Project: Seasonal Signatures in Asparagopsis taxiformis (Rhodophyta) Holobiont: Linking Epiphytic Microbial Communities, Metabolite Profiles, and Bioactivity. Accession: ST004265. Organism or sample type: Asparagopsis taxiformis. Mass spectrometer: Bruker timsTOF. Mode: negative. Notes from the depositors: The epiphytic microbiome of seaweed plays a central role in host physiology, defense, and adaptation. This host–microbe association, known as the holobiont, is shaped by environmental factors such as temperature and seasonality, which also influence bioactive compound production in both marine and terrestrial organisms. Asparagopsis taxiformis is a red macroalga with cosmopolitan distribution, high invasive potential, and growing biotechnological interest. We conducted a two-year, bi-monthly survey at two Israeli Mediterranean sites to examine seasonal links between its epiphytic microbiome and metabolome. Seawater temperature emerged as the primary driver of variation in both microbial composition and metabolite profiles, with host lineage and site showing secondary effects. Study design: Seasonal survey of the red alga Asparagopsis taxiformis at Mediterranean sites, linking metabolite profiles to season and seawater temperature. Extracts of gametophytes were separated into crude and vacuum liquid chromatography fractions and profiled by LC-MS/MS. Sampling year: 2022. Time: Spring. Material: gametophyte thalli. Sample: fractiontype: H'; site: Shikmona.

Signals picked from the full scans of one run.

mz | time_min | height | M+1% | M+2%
174.9929 | 0.24 | 1.2e3 | - | -
224.9051 | 0.42 | 4.8e3 | - | -
199.0234 | 0.48 | 5.5e3 | - | -
238.7858 | 0.48 | 5.0e3 | - | -
149.0459 | 0.48 | 2.1e3 | - | -
217.1086 | 0.51 | 5.7e3 | - | -
101.0244 | 0.51 | 5.7e3 | - | -
111.0452 | 0.51 | 5.4e3 | - | -
131.0350 | 0.51 | 5.3e3 | - | -
298.8055 | 0.51 | 5.3e3 | - | -
147.0299 | 0.51 | 4.9e3 | - | -
130.9986 | 0.51 | 4.9e3 | - | -
119.0351 | 0.51 | 4.7e3 | - | -
160.8430 | 0.51 | 4.6e3 | - | -
209.0802 | 0.51 | 4.4e3 | - | -
200.0566 | 0.51 | 4.4e3 | - | -
192.9891 | 0.51 | 4.3e3 | - | -
267.0738 | 0.51 | 4.3e3 | - | -
291.0674 | 0.51 | 4.3e3 | - | -
130.0875 | 0.51 | 4.0e3 | - | -
133.0142 | 0.51 | 3.9e3 | - | -
316.7426 | 0.51 | 3.9e3 | - | -
157.0506 | 0.51 | 3.8e3 | - | -
325.0658 | 0.51 | 3.8e3 | - | -
143.0354 | 0.51 | 3.7e3 | - | -
159.0664 | 0.51 | 3.5e3 | - | -
128.0354 | 0.51 | 3.4e3 | - | -
161.0457 | 0.51 | 3.3e3 | - | -
111.0087 | 0.51 | 3.3e3 | - | -
167.0334 | 0.51 | 3.3e3 | - | -
152.0021 | 0.51 | 3.1e3 | - | -
337.0588 | 0.51 | 3.0e3 | - | -
163.0249 | 0.51 | 3.0e3 | - | -
162.8408 | 0.51 | 3.0e3 | - | -
335.0964 | 0.51 | 2.9e3 | - | -
144.0302 | 0.51 | 2.5e3 | - | -
158.8452 | 0.51 | 2.5e3 | - | -
187.0245 | 0.51 | 2.5e3 | - | -
139.0030 | 0.51 | 2.4e3 | - | -
141.0556 | 0.51 | 2.3e3 | - | -
326.8344 | 0.54 | 6.0e3 | - | -
211.1342 | 0.54 | 6.0e3 | - | -
159.1029 | 0.54 | 5.9e3 | - | -
156.0667 | 0.54 | 5.5e3 | - | -
215.1291 | 0.54 | 5.4e3 | - | -
111.0201 | 0.54 | 5.4e3 | - | -
169.0872 | 0.54 | 5.4e3 | - | -
145.0872 | 0.54 | 5.3e3 | - | -
125.0973 | 0.54 | 5.1e3 | - | -
161.0224 | 0.54 | 5.1e3 | - | -
324.8356 | 0.54 | 4.3e3 | - | -
182.0458 | 0.54 | 4.1e3 | - | -
127.1135 | 0.54 | 3.4e3 | - | -
402.9871 | 0.54 | 2.9e3 | - | -
355.0017 | 0.54 | 2.8e3 | - | -
311.0516 | 0.54 | 2.6e3 | - | -
356.9987 | 0.54 | 2.4e3 | - | -
118.9115 | 0.57 | 6.1e3 | - | -
140.9194 | 0.57 | 4.1e3 | - | -
142.9173 | 0.57 | 3.9e3 | - | -
275.0752 | 0.57 | 3.4e3 | - | -
242.1765 | 0.57 | 3.2e3 | - | -
409.9493 | 0.57 | 3.1e3 | - | -
312.8233 | 0.57 | 2.5e3 | - | -
254.8182 | 0.59 | 2.8e3 | - | -
210.8877 | 0.59 | 2.2e3 | - | -
122.9677 | 0.61 | 1.7e3 | - | -
188.9396 | 0.63 | 3.8e3 | - | -
206.9501 | 0.63 | 2.3e3 | - | -
228.9322 | 0.67 | 1.8e3 | - | -
224.8364 | 0.67 | 1.8e3 | - | -
227.8309 | 0.72 | 3.4e3 | - | -
170.9440 | 0.74 | 3.2e3 | - | -
194.9625 | 0.74 | 2.5e3 | - | -
129.0924 | 0.74 | 1.9e3 | - | -
255.2334 | 0.74 | 1.6e3 | - | -
168.9467 | 0.76 | 2.9e3 | - | -
438.6501 | 0.76 | 2.3e3 | - | -
196.9596 | 0.76 | 2.0e3 | - | -
199.1455 | 0.76 | 1.6e3 | - | -
213.0517 | 0.85 | 1.6e3 | - | -
214.8942 | 0.86 | 1.6e3 | - | -
234.9760 | 0.88 | 2.1e3 | - | -
258.8436 | 0.90 | 3.1e3 | - | -
256.8459 | 0.90 | 1.8e3 | - | -
159.0152 | 0.90 | 1.7e3 | - | -
260.8419 | 0.92 | 1.7e3 | - | -
198.9542 | 1.01 | 1.3e3 | - | -
174.9927 | 1.04 | 5.3e3 | - | -
134.9236 | 1.04 | 1.8e3 | - | -
173.0136 | 1.04 | 1.5e3 | - | -
148.9621 | 1.06 | 1.4e3 | - | -
218.0066 | 1.16 | 2.6e3 | - | -
202.9876 | 1.20 | 1.7e3 | - | -
280.9052 | 1.30 | 1.3e3 | - | -
288.8877 | 1.37 | 1.1e3 | - | -
255.2330 | 1.38 | 1.7e3 | - | -
122.0248 | 1.40 | 1.6e3 | - | -
298.9011 | 1.52 | 1.4e3 | - | -
280.9049 | 1.54 | 1.2e3 | - | -
132.9821 | 1.57 | 2.0e3 | - | -
256.8910 | 1.64 | 2.3e3 | - | -
285.8789 | 1.68 | 1.3e3 | - | -
116.9506 | 1.69 | 1.7e3 | - | -
388.8345 | 1.71 | 2.1e3 | - | -
322.8628 | 1.80 | 2.1e3 | - | -
235.9053 | 1.81 | 2.0e3 | - | -
198.9539 | 1.86 | 1.4e3 | - | -
306.8977 | 1.90 | 1.7e3 | - | -
132.9818 | 1.90 | 1.5e3 | - | -
143.9157 | 1.97 | 1.9e3 | - | -
198.9542 | 2.04 | 1.3e3 | - | -
195.9059 | 2.07 | 1.3e3 | - | -
156.9433 | 2.14 | 2.5e3 | - | -
134.9235 | 2.21 | 1.8e3 | - | -
255.2332 | 2.26 | 1.5e3 | - | -
132.9820 | 2.33 | 1.2e3 | - | -
264.9260 | 2.43 | 2.0e3 | - | -
222.9152 | 2.59 | 5.6e3 | - | -
132.9820 | 2.64 | 1.2e3 | - | -
198.9542 | 2.69 | 1.5e3 | - | -
256.8907 | 2.69 | 1.1e3 | - | -
114.9341 | 2.76 | 1.5e3 | - | -
144.9755 | 2.79 | 1.2e3 | - | -
346.8469 | 2.81 | 1.5e3 | - | -
262.9078 | 2.88 | 1.1e3 | - | -
176.8956 | 2.96 | 1.4e3 | - | -
256.8912 | 3.03 | 1.1e3 | - | -
322.8636 | 3.10 | 1.4e3 | - | -
235.9055 | 3.25 | 1.4e3 | - | -
246.9280 | 3.37 | 1.5e3 | - | -
144.9756 | 3.39 | 1.8e3 | - | -
262.9081 | 3.39 | 1.4e3 | - | -
322.8639 | 3.48 | 1.3e3 | - | -
388.8354 | 3.49 | 1.2e3 | - | -
394.8514 | 3.63 | 3.0e3 | - | -
346.8481 | 3.65 | 1.5e3 | - | -
116.9509 | 3.68 | 1.3e3 | - | -
288.8875 | 3.75 | 2.4e3 | - | -
350.8709 | 3.75 | 1.3e3 | - | -
306.8979 | 3.77 | 1.6e3 | - | -
500.8159 | 3.77 | 1.2e3 | - | -
195.9063 | 3.87 | 2.3e3 | - | -
176.8954 | 3.92 | 1.3e3 | - | -
100.9858 | 3.99 | 2.4e3 | - | -
372.8235 | 3.99 | 2.4e3 | - | -
350.8702 | 3.99 | 1.2e3 | - | -
294.9044 | 4.01 | 3.4e3 | - | -
138.0199 | 4.04 | 5.2e3 | - | -
328.8800 | 4.08 | 3.8e3 | - | -
174.9926 | 4.08 | 1.4e3 | - | -
138.0199 | 4.09 | 5.2e3 | - | -
334.8968 | 4.09 | 3.9e3 | - | -
400.8685 | 4.15 | 2.4e3 | - | -
162.9603 | 4.15 | 1.7e3 | - | -
434.8446 | 4.16 | 1.5e3 | - | -
228.9322 | 4.20 | 5.3e3 | - | -
312.9145 | 4.27 | 2.5e3 | - | -
420.1883 | 4.28 | 3.7e3 | - | -
437.1933 | 4.45 | 2.1e3 | - | -
347.1868 | 4.49 | 1.5e3 | - | -
204.9135 | 4.49 | 1.4e3 | - | -
255.2332 | 4.49 | 1.3e3 | - | -
235.0646 | 4.51 | 1.4e3 | - | -
189.0770 | 4.54 | 1.6e3 | - | -
114.0198 | 4.56 | 2.2e3 | - | -
389.1823 | 4.61 | 4.4e3 | - | -
357.0285 | 4.61 | 2.2e3 | - | -
262.9214 | 4.61 | 1.2e3 | - | -
143.9156 | 4.66 | 1.5e3 | - | -
215.1290 | 4.73 | 2.3e3 | - | -
173.1182 | 4.73 | 1.4e3 | - | -
183.1027 | 4.75 | 2.0e3 | - | -
182.8252 | 4.75 | 1.9e3 | - | -
235.0647 | 4.75 | 1.6e3 | - | -
391.2125 | 4.75 | 1.3e3 | - | -
322.9788 | 4.77 | 4.6e3 | - | -
321.1709 | 4.77 | 1.9e3 | - | -
118.9274 | 4.77 | 1.1e3 | - | -
264.1583 | 4.79 | 4.8e3 | - | -
325.2022 | 4.79 | 2.1e3 | - | -
225.1495 | 4.79 | 1.4e3 | - | -
151.0398 | 4.81 | 1.3e3 | - | -
283.1552 | 4.82 | 4.1e3 | - | -
239.1656 | 4.82 | 2.5e3 | - | -
136.0406 | 4.82 | 1.7e3 | - | -
315.2181 | 4.84 | 2.6e3 | - | -
195.1387 | 4.86 | 1.3e3 | - | -
477.1164 | 4.88 | 2.4e3 | - | -
156.0668 | 4.92 | 4.5e3 | - | -
475.1188 | 4.92 | 2.9e3 | - | -
195.0695 | 4.92 | 2.3e3 | - | -
129.0558 | 4.96 | 1.4e3 | - | -
146.9493 | 4.98 | 3.7e3 | - | -
276.0891 | 4.98 | 2.6e3 | - | -
181.1601 | 4.98 | 2.1e3 | - | -
416.7215 | 4.98 | 1.9e3 | - | -
414.7236 | 5.00 | 4.0e3 | - | -
417.2134 | 5.00 | 4.0e3 | - | -
412.7260 | 5.00 | 3.3e3 | - | -
430.8293 | 5.00 | 2.9e3 | - | -
203.1292 | 5.00 | 1.8e3 | - | -
307.1911 | 5.00 | 1.1e3 | - | -
255.2082 | 5.02 | 4.6e3 | - | -
154.1239 | 5.02 | 2.7e3 | - | -
311.1502 | 5.02 | 1.9e3 | - | -
414.8320 | 5.02 | 1.8e3 | - | -
367.2126 | 5.04 | 2.5e3 | - | -
460.6712 | 5.04 | 2.5e3 | - | -
192.8970 | 5.04 | 2.3e3 | - | -
377.1994 | 5.04 | 2.1e3 | - | -
458.6736 | 5.06 | 3.5e3 | - | -
456.6759 | 5.06 | 2.9e3 | - | -
190.8989 | 5.06 | 2.0e3 | - | -
319.0047 | 5.08 | 3.7e3 | - | -
317.0074 | 5.08 | 3.5e3 | - | -
271.1915 | 5.08 | 1.3e3 | - | -
237.0804 | 5.10 | 3.4e3 | - | -
327.1814 | 5.10 | 2.7e3 | - | -
474.8262 | 5.12 | 2.3e3 | - | -
476.8252 | 5.12 | 1.1e3 | - | -
506.6590 | 5.13 | 2.8e3 | - | -
299.0447 | 5.13 | 2.4e3 | - | -
238.8853 | 5.13 | 2.0e3 | - | -
287.2226 | 5.13 | 1.4e3 | - | -
213.1498 | 5.15 | 3.4e3 | - | -
504.6624 | 5.15 | 2.9e3 | - | -
343.2133 | 5.15 | 2.6e3 | - | -
325.2028 | 5.15 | 2.1e3 | - | -
155.1079 | 5.17 | 1.5e3 | - | -
347.1870 | 5.17 | 1.3e3 | - | -
162.9602 | 5.17 | 1.2e3 | - | -
335.0521 | 5.19 | 5.3e3 | - | -
379.0415 | 5.19 | 4.1e3 | - | -
297.1714 | 5.19 | 1.5e3 | - | -
160.8431 | 5.21 | 1.5e3 | - | -
235.1125 | 5.23 | 6.1e3 | - | -
354.8289 | 5.23 | 3.4e3 | - | -
364.9928 | 5.23 | 2.1e3 | - | -
365.1973 | 5.23 | 1.9e3 | - | -
301.0527 | 5.24 | 1.4e3 | - | -
372.6732 | 5.24 | 1.3e3 | - | -
189.0772 | 5.26 | 4.1e3 | - | -
336.9951 | 5.26 | 3.6e3 | - | -
501.1881 | 5.26 | 2.1e3 | - | -
377.8805 | 5.26 | 1.7e3 | - | -
333.8915 | 5.26 | 1.6e3 | - | -
349.2025 | 5.28 | 4.7e3 | 25 | -
241.0752 | 5.28 | 2.5e3 | - | -
439.1515 | 5.28 | 2.5e3 | - | -
221.0674 | 5.30 | 4.3e3 | - | -
171.1027 | 5.30 | 1.6e3 | - | -
134.8948 | 5.30 | 1.2e3 | - | -
129.0558 | 5.30 | 1.0e3 | - | -
381.2284 | 5.32 | 2.4e3 | - | -
317.0066 | 5.32 | 2.2e3 | - | -
118.9271 | 5.32 | 1.3e3 | - | -
341.1973 | 5.34 | 5.6e3 | - | -
283.1920 | 5.34 | 3.0e3 | - | -
261.0599 | 5.34 | 2.9e3 | - | -
561.2565 | 5.36 | 5.0e3 | 36 | -
474.8264 | 5.36 | 1.8e3 | - | -
144.9649 | 5.36 | 1.8e3 | - | -
391.1508 | 5.36 | 1.7e3 | - | -
402.8054 | 5.38 | 3.4e3 | - | -
315.1357 | 5.38 | 2.1e3 | - | -
476.8249 | 5.38 | 1.9e3 | - | -
299.2230 | 5.38 | 1.6e3 | - | -
335.1872 | 5.38 | 1.6e3 | - | -
404.8030 | 5.40 | 2.7e3 | - | -
311.1033 | 5.40 | 2.4e3 | - | -
480.1745 | 5.40 | 1.4e3 | - | -
281.1763 | 5.40 | 1.2e3 | - | -
440.1824 | 5.42 | 4.5e3 | - | -
369.2286 | 5.42 | 2.7e3 | - | -
241.1453 | 5.44 | 3.5e3 | - | -
315.1587 | 5.47 | 4.8e3 | - | -
165.1287 | 5.47 | 4.0e3 | - | -
220.1471 | 5.47 | 3.6e3 | - | -
311.1869 | 5.47 | 3.1e3 | - | -
323.2234 | 5.47 | 2.5e3 | - | -
393.1016 | 5.47 | 2.3e3 | - | -
375.1804 | 5.47 | 2.2e3 | - | -
355.1504 | 5.47 | 2.1e3 | - | -
351.2175 | 5.49 | 5.3e3 | - | -
343.2497 | 5.49 | 4.1e3 | - | -
164.0718 | 5.51 | 5.1e3 | - | -
156.0667 | 5.51 | 4.6e3 | - | -
355.2133 | 5.51 | 2.1e3 | - | -
205.1239 | 5.51 | 1.7e3 | - | -
345.1465 | 5.51 | 1.6e3 | - | -
235.1352 | 5.51 | 1.4e3 | - | -
415.9179 | 5.53 | 2.7e3 | - | -
227.1657 | 5.53 | 1.9e3 | - | -
263.1662 | 5.55 | 5.3e3 | - | -
305.1765 | 5.55 | 3.6e3 | - | -
395.2088 | 5.55 | 1.7e3 | - | -
141.0558 | 5.57 | 1.3e3 | - | -
500.6846 | 5.59 | 6.0e3 | - | -
498.6865 | 5.59 | 3.7e3 | - | -
221.0853 | 5.59 | 1.5e3 | - | -
502.6831 | 5.61 | 3.9e3 | - | -
546.6724 | 5.62 | 1.5e3 | - | -
548.6715 | 5.62 | 1.5e3 | - | -
351.0106 | 5.64 | 2.4e3 | - | -
233.9427 | 5.64 | 2.3e3 | - | -
361.2032 | 5.64 | 1.5e3 | - | -
223.1013 | 5.66 | 5.7e3 | - | -
260.1425 | 5.66 | 3.4e3 | - | -
589.2877 | 5.66 | 2.7e3 | - | -
169.1239 | 5.66 | 2.4e3 | - | -
213.1497 | 5.66 | 1.7e3 | - | -
287.2237 | 5.67 | 5.8e3 | - | -
224.1663 | 5.67 | 2.2e3 | - | -
313.1815 | 5.67 | 1.6e3 | - | -
195.1396 | 5.69 | 5.1e3 | - | -
239.1295 | 5.69 | 3.6e3 | - | -
313.2027 | 5.69 | 2.5e3 | - | -
578.5953 | 5.71 | 2.1e3 | - | -
243.1968 | 5.71 | 1.8e3 | - | -
371.2446 | 5.71 | 1.3e3 | - | -
312.9148 | 5.73 | 1.9e3 | - | -
580.5935 | 5.73 | 1.7e3 | - | -
310.2103 | 5.73 | 1.2e3 | - | -
167.1444 | 5.75 | 5.6e3 | - | -
211.1343 | 5.75 | 2.1e3 | - | -
281.1765 | 5.75 | 1.2e3 | - | -
446.8316 | 5.77 | 4.7e3 | - | -
277.1455 | 5.77 | 4.3e3 | - | -
378.9050 | 5.77 | 3.9e3 | - | -
448.8296 | 5.77 | 2.7e3 | - | -
444.8338 | 5.77 | 2.4e3 | - | -
285.1271 | 5.77 | 2.3e3 | - | -
376.9069 | 5.77 | 2.3e3 | - | -
380.9031 | 5.77 | 2.0e3 | - | -
162.9603 | 5.77 | 1.9e3 | - | -
182.8254 | 5.77 | 1.5e3 | - | -
322.9550 | 5.77 | 1.5e3 | - | -
353.2336 | 5.79 | 2.1e3 | - | -
161.1004 | 5.79 | 1.7e3 | - | -
400.8687 | 5.79 | 1.5e3 | - | -
329.1764 | 5.81 | 3.2e3 | - | -
237.1498 | 5.81 | 2.9e3 | - | -
301.1445 | 5.81 | 2.7e3 | - | -
267.1767 | 5.81 | 2.2e3 | - | -
293.2124 | 5.81 | 1.2e3 | - | -
366.9046 | 5.83 | 5.7e3 | - | -
364.9064 | 5.83 | 3.2e3 | - | -
431.0476 | 5.83 | 3.2e3 | - | -
368.9026 | 5.83 | 2.9e3 | - | -
365.2336 | 5.83 | 2.3e3 | - | -
321.1712 | 5.83 | 1.7e3 | - | -
624.6497 | 5.84 | 3.0e3 | - | -
347.1868 | 5.84 | 1.6e3 | - | -
494.8177 | 5.84 | 1.2e3 | - | -
637.2716 | 5.86 | 3.4e3 | - | -
465.1748 | 5.86 | 3.0e3 | - | -
626.6473 | 5.86 | 2.5e3 | - | -
698.5934 | 5.86 | 2.4e3 | - | -
700.5901 | 5.86 | 2.3e3 | - | -
702.5886 | 5.86 | 1.8e3 | - | -
327.1614 | 5.86 | 1.4e3 | - | -
325.2026 | 5.88 | 3.2e3 | - | -
276.7998 | 5.88 | 1.3e3 | - | -
744.5399 | 5.88 | 1.2e3 | - | -
617.3176 | 5.90 | 2.0e3 | - | -
100.9860 | 5.90 | 1.5e3 | - | -
253.1555 | 5.90 | 1.3e3 | - | -
321.2076 | 5.91 | 4.1e3 | - | -
276.9374 | 5.91 | 2.0e3 | - | -
167.0718 | 5.91 | 1.5e3 | - | -
285.2077 | 5.93 | 6.0e3 | - | -
122.9677 | 5.93 | 4.1e3 | - | -
580.5937 | 5.93 | 4.0e3 | - | -
582.5918 | 5.93 | 1.9e3 | - | -
118.9271 | 5.93 | 1.3e3 | - | -
578.5950 | 5.95 | 3.8e3 | - | -
576.5971 | 5.95 | 2.2e3 | - | -
371.2443 | 5.97 | 3.2e3 | - | -
361.2020 | 5.97 | 2.3e3 | - | -
204.9135 | 5.97 | 1.5e3 | - | -
237.0990 | 5.97 | 1.4e3 | - | -
375.1571 | 5.98 | 3.1e3 | - | -
379.2129 | 5.98 | 2.5e3 | - | -
140.9784 | 5.98 | 2.1e3 | - | -
395.2468 | 5.98 | 1.6e3 | - | -
206.9502 | 6.02 | 4.9e3 | - | -
185.1546 | 6.02 | 3.4e3 | - | -
307.1921 | 6.04 | 5.1e3 | - | -
125.0244 | 6.04 | 2.1e3 | - | -
363.2175 | 6.06 | 3.9e3 | - | -
255.1608 | 6.06 | 3.6e3 | - | -
369.2282 | 6.06 | 3.1e3 | - | -
336.9706 | 6.06 | 2.8e3 | - | -
660.5861 | 6.06 | 1.7e3 | - | -
241.2176 | 6.06 | 1.5e3 | - | -
397.2595 | 6.08 | 5.3e3 | - | -
227.1288 | 6.08 | 4.4e3 | - | -
658.5880 | 6.08 | 2.4e3 | - | -
323.2221 | 6.08 | 1.8e3 | - | -
